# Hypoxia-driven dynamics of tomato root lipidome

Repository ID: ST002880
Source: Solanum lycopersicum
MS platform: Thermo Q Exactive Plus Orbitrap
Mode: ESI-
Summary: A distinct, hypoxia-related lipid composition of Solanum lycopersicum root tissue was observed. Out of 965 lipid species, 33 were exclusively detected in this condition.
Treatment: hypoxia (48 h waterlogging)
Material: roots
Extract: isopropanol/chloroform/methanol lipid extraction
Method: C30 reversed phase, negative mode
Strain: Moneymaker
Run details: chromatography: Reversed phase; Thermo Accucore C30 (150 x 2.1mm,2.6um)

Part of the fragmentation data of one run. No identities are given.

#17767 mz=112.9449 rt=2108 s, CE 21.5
68.994 100

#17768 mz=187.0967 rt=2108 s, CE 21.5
97.084 3 / 99.924 4 / 125.096 48 / 126.099 3
142.897 14 / 143.898 28 / 158.892 32 / 159.893 40
187.097 100

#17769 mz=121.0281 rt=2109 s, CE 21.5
54.788 3 / 70.304 3 / 71.185 18 / 109.727 4
121.028 100

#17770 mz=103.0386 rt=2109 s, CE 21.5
52.963 8 / 57.033 100 / 59.012 8 / 59.049 30
103.039 20

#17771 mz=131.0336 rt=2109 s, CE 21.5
55.954 28 / 62.906 29 / 85.064 31 / 87.044 87
99.924 51 / 113.925 100 / 131.034 61

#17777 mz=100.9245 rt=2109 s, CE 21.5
69.920 34 / 69.924 9 / 100.924 100

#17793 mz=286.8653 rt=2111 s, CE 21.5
112.984 6 / 160.888 8 / 254.875 100 / 286.865 4

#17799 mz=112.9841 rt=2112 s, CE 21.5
68.994 100 / 112.984 11

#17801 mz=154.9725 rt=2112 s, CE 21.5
58.990 12 / 60.986 30 / 68.994 19 / 112.984 100

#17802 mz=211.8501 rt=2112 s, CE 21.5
70.931 6 / 70.935 7 / 118.923 8 / 179.858 100
180.858 35 / 211.848 14

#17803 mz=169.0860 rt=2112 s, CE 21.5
71.049 7 / 125.096 100 / 169.086 35

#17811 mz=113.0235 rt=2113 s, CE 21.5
68.994 100
